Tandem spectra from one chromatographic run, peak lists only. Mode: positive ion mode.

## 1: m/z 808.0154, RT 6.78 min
<pre>
787.610 [100]
786.603 [89]
184.073 [39]
788.601 [12]
185.076 [5]
749.501 [3]
</pre>

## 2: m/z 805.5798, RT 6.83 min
<pre>
805.579 [100]
184.075 [11]
502.329 [10]
786.603 [9]
506.359 [7]
663.440 [5]
746.538 [4]
603.535 [3]
622.526 [3]
185.074 [3]
506.293 [2]
718.566 [2]
796.576 [2]
745.498 [2]
</pre>

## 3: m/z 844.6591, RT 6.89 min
<pre>
786.601 [100]
844.647 [63]
184.073 [15]
788.608 [11]
</pre>

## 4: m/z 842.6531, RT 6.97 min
<pre>
783.533 [100]
786.600 [60]
782.495 [31]
184.074 [25]
659.537 [25]
739.458 [14]
657.575 [8]
637.547 [7]
784.580 [7]
834.583 [6]
186.075 [4]
784.612 [3]
839.872 [3]
824.669 [3]
</pre>

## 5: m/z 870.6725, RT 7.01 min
<pre>
812.617 [100]
870.663 [30]
184.074 [11]
</pre>

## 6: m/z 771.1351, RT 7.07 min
<pre>
184.073 [100]
629.547 [43]
762.606 [12]
630.536 [4]
760.640 [4]
762.580 [3]
</pre>

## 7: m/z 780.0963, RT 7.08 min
<pre>
780.096 [100]
386.281 [8]
762.606 [6]
392.290 [5]
638.615 [5]
763.587 [5]
638.551 [4]
637.546 [4]
461.293 [4]
185.076 [3]
184.073 [3]
388.276 [3]
387.279 [3]
390.300 [3]
</pre>

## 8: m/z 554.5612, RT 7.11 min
<pre>
536.531 [100]
265.272 [41]
264.268 [24]
266.275 [22]
518.522 [10]
283.282 [6]
253.273 [4]
282.278 [3]
</pre>

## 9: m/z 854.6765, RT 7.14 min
<pre>
796.622 [100]
854.676 [18]
184.072 [11]
794.627 [3]
</pre>

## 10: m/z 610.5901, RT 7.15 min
<pre>
575.487 [100]
610.588 [43]
593.517 [18]
338.277 [14]
311.254 [13]
339.284 [11]
312.247 [10]
369.351 [10]
337.268 [7]
59.063 [6]
312.272 [6]
313.261 [5]
336.279 [4]
</pre>

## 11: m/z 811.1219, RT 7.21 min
<pre>
184.072 [100]
627.534 [13]
793.656 [10]
751.518 [8]
788.610 [4]
751.546 [4]
809.047 [4]
</pre>

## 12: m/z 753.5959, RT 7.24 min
<pre>
362.278 [100]
361.275 [84]
392.293 [64]
612.546 [61]
393.297 [59]
485.283 [11]
735.558 [10]
484.283 [7]
203.180 [6]
294.314 [5]
307.302 [5]
269.227 [5]
295.321 [4]
611.540 [4]
</pre>

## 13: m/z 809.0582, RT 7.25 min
<pre>
749.571 [100]
625.576 [85]
748.560 [31]
184.076 [18]
624.570 [16]
580.541 [10]
624.589 [5]
749.623 [4]
</pre>

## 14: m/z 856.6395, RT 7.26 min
<pre>
856.643 [100]
184.075 [13]
798.637 [10]
797.525 [2]
755.578 [2]
798.695 [2]
796.487 [2]
219.179 [1]
</pre>

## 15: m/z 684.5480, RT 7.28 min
<pre>
684.552 [100]
649.523 [80]
667.525 [63]
643.291 [34]
337.274 [25]
387.292 [22]
313.250 [10]
624.327 [10]
295.245 [4]
389.298 [4]
385.264 [3]
215.180 [3]
513.374 [3]
201.165 [3]
</pre>

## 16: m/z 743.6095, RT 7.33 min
<pre>
602.582 [100]
743.617 [84]
725.580 [35]
584.578 [13]
262.257 [8]
470.351 [8]
708.514 [6]
682.559 [6]
375.214 [5]
580.534 [5]
364.350 [4]
584.552 [4]
</pre>

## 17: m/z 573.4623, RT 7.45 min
<pre>
573.462 [100]
59.065 [23]
538.492 [12]
556.338 [8]
205.081 [3]
</pre>

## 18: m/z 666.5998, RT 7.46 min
<pre>
666.594 [100]
100.112 [50]
621.311 [33]
551.504 [12]
607.561 [10]
184.075 [10]
649.528 [10]
606.418 [9]
649.555 [7]
220.177 [7]
606.447 [7]
607.579 [5]
621.334 [5]
</pre>

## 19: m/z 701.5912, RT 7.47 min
<pre>
59.065 [100]
184.072 [71]
524.478 [41]
603.511 [35]
</pre>

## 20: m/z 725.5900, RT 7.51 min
<pre>
665.459 [100]
652.419 [70]
59.062 [48]
708.509 [30]
708.473 [24]
596.361 [12]
536.444 [12]
609.382 [9]
608.383 [9]
339.191 [7]
552.328 [3]
</pre>

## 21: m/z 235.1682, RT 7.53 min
<pre>
235.170 [100]
179.111 [16]
57.072 [5]
57.077 [5]
</pre>

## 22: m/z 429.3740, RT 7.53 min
<pre>
429.374 [100]
165.090 [70]
163.114 [14]
</pre>

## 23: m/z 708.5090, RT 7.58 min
<pre>
708.505 [100]
663.446 [55]
607.391 [39]
551.327 [24]
663.476 [13]
495.250 [8]
495.273 [7]
551.304 [6]
663.410 [6]
327.070 [4]
607.365 [3]
607.435 [3]
593.501 [3]
</pre>

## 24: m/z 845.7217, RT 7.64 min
<pre>
787.668 [100]
184.073 [19]
845.720 [18]
</pre>

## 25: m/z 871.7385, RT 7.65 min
<pre>
813.683 [100]
184.073 [18]
871.743 [12]
</pre>

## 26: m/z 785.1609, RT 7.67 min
<pre>
184.073 [100]
604.599 [12]
264.264 [8]
</pre>

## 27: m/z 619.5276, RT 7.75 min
<pre>
601.518 [100]
619.521 [87]
527.475 [19]
363.292 [11]
289.255 [8]
509.482 [8]
109.102 [5]
</pre>

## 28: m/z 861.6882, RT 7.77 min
<pre>
803.691 [100]
678.621 [90]
802.605 [60]
184.075 [34]
835.673 [34]
802.567 [22]
831.645 [17]
628.613 [16]
802.686 [13]
185.076 [13]
852.720 [9]
764.579 [9]
</pre>

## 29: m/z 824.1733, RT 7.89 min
<pre>
764.593 [100]
640.596 [69]
765.598 [8]
824.168 [6]
641.604 [5]
</pre>

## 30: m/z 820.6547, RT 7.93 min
<pre>
820.666 [100]
679.575 [7]
547.391 [6]
577.532 [6]
762.603 [5]
716.488 [5]
679.603 [4]
760.483 [4]
803.642 [4]
521.391 [3]
184.071 [2]
618.488 [2]
617.481 [2]
803.602 [2]
</pre>

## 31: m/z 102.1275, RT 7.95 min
<pre>
60.048 [100]
102.130 [94]
60.086 [13]
58.069 [13]
74.099 [6]
</pre>

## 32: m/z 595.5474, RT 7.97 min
<pre>
577.523 [100]
577.577 [48]
313.275 [14]
236.238 [12]
339.290 [11]
237.240 [9]
559.568 [7]
265.267 [4]
370.358 [4]
264.266 [3]
</pre>

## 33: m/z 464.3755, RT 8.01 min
<pre>
464.371 [100]
429.102 [28]
74.096 [28]
431.094 [17]
223.065 [8]
343.023 [5]
342.018 [5]
</pre>

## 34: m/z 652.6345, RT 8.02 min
<pre>
355.285 [100]
379.288 [69]
617.558 [68]
547.466 [35]
435.339 [23]
575.508 [20]
519.451 [18]
491.411 [18]
643.536 [18]
407.318 [18]
381.303 [16]
575.474 [15]
353.269 [13]
493.419 [10]
</pre>

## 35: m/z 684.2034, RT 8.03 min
<pre>
684.205 [100]
429.089 [28]
341.016 [26]
355.071 [10]
221.084 [5]
281.054 [4]
207.032 [3]
266.996 [3]
400.979 [3]
147.066 [2]
295.102 [1]
489.063 [1]
474.990 [1]
73.049 [1]
</pre>

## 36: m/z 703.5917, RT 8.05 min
<pre>
184.072 [100]
335.226 [77]
59.065 [50]
305.232 [46]
369.356 [10]
</pre>

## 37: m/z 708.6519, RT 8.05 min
<pre>
708.659 [100]
88.114 [78]
495.266 [29]
663.439 [21]
607.392 [14]
593.506 [14]
663.471 [6]
648.459 [6]
88.075 [5]
89.121 [3]
</pre>

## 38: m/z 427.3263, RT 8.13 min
<pre>
427.329 [100]
162.948 [27]
264.268 [21]
418.326 [20]
222.023 [13]
91.052 [2]
</pre>

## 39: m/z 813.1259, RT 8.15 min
<pre>
184.077 [100]
</pre>

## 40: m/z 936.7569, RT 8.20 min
<pre>
878.699 [100]
851.685 [35]
184.072 [8]
838.689 [5]
792.620 [5]
880.699 [5]
873.676 [4]
874.681 [3]
</pre>

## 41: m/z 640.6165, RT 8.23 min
<pre>
640.622 [100]
605.541 [29]
622.615 [28]
604.596 [6]
341.298 [6]
367.288 [5]
339.289 [5]
340.290 [4]
623.332 [3]
577.529 [3]
342.307 [3]
623.559 [2]
341.272 [2]
300.291 [2]
</pre>

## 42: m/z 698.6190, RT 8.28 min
<pre>
369.354 [100]
370.359 [65]
663.587 [44]
88.114 [42]
681.572 [16]
371.359 [15]
161.135 [14]
371.371 [12]
215.185 [9]
295.224 [8]
277.222 [5]
</pre>

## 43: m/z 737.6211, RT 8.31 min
<pre>
737.621 [100]
370.354 [17]
702.573 [16]
369.347 [11]
59.062 [7]
579.521 [5]
369.372 [4]
432.285 [3]
59.067 [3]
367.334 [2]
262.253 [2]
579.550 [1]
189.161 [1]
</pre>

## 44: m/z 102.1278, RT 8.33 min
<pre>
102.130 [100]
60.048 [57]
60.084 [13]
58.068 [13]
74.099 [6]
72.082 [2]
</pre>

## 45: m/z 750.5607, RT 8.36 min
<pre>
750.555 [100]
88.113 [12]
369.358 [3]
343.158 [1]
163.074 [1]
</pre>

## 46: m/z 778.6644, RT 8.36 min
<pre>
778.656 [100]
743.622 [51]
473.328 [19]
479.374 [12]
221.049 [10]
505.390 [8]
491.352 [7]
461.295 [6]
761.622 [6]
579.534 [6]
761.664 [6]
489.324 [5]
577.508 [5]
237.045 [5]
</pre>

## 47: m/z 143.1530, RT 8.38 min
<pre>
143.154 [100]
101.109 [32]
59.062 [15]
84.083 [13]
102.093 [11]
60.047 [5]
101.032 [1]
</pre>

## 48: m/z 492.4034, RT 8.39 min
<pre>
102.128 [100]
475.296 [88]
363.168 [77]
492.410 [66]
419.250 [59]
307.124 [24]
355.003 [22]
475.191 [20]
251.042 [15]
475.167 [10]
411.086 [5]
88.110 [4]
307.109 [4]
</pre>

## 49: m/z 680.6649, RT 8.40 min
<pre>
680.666 [100]
663.455 [26]
383.315 [19]
381.300 [18]
59.063 [13]
463.379 [13]
491.409 [8]
607.392 [8]
519.443 [7]
551.320 [6]
495.267 [4]
603.536 [4]
604.595 [3]
409.331 [3]
</pre>

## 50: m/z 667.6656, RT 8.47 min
<pre>
632.571 [100]
604.599 [29]
368.326 [22]
340.295 [15]
367.320 [12]
339.288 [11]
622.618 [7]
236.232 [7]
264.273 [7]
586.600 [6]
649.647 [5]
667.661 [4]
667.673 [3]
</pre>

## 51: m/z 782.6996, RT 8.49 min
<pre>
782.703 [100]
184.073 [33]
102.130 [16]
747.641 [10]
723.496 [9]
722.588 [9]
351.179 [6]
765.631 [5]
467.418 [5]
333.173 [4]
509.408 [4]
508.411 [4]
483.401 [4]
724.515 [4]
</pre>

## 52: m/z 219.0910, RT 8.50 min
<pre>
98.978 [100]
159.002 [26]
159.023 [20]
54.988 [12]
</pre>

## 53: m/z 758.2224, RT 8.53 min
<pre>
758.222 [100]
281.052 [15]
503.106 [12]
429.090 [9]
341.020 [8]
355.071 [5]
415.036 [5]
221.085 [3]
147.065 [2]
326.964 [2]
207.032 [2]
267.001 [1]
295.108 [1]
400.988 [1]
</pre>

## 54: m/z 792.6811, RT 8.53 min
<pre>
792.672 [100]
493.390 [32]
603.538 [14]
491.378 [7]
607.574 [7]
308.301 [6]
495.395 [5]
519.396 [5]
577.518 [4]
88.116 [4]
607.546 [3]
495.416 [2]
184.068 [2]
88.111 [1]
</pre>

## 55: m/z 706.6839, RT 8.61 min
<pre>
706.677 [100]
411.346 [76]
601.516 [58]
433.331 [54]
385.350 [47]
409.331 [46]
407.319 [46]
671.560 [43]
573.493 [43]
547.480 [27]
689.579 [27]
333.284 [23]
547.459 [20]
461.362 [20]
</pre>

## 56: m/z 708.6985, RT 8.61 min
<pre>
663.460 [100]
673.552 [31]
575.494 [25]
59.064 [21]
663.658 [15]
412.358 [15]
593.550 [14]
411.331 [12]
673.670 [12]
88.111 [10]
435.329 [9]
434.341 [9]
311.228 [8]
667.328 [8]
</pre>

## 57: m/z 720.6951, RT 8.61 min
<pre>
720.703 [100]
579.535 [68]
369.354 [32]
59.066 [15]
590.475 [13]
702.545 [12]
282.282 [12]
644.629 [9]
335.222 [9]
88.110 [8]
336.224 [6]
590.460 [6]
579.501 [6]
391.272 [5]
</pre>

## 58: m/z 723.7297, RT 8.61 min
<pre>
723.735 [100]
370.357 [27]
88.114 [23]
618.612 [18]
369.350 [16]
624.635 [5]
264.267 [4]
636.616 [4]
706.583 [4]
636.643 [3]
663.454 [3]
706.541 [2]
606.615 [2]
301.214 [1]
</pre>

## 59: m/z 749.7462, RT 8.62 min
<pre>
749.755 [100]
691.642 [32]
433.307 [31]
88.115 [20]
708.367 [14]
370.366 [13]
650.642 [10]
644.631 [7]
284.304 [7]
69.048 [6]
59.063 [5]
88.107 [3]
</pre>

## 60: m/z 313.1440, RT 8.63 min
<pre>
91.054 [100]
149.025 [96]
313.140 [30]
205.074 [15]
205.096 [5]
</pre>

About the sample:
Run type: pooled QC
Method: positive ion mode
Data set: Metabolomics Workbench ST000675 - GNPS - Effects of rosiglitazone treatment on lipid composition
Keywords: Metabolomics Workbench, ST000675, MS analysis
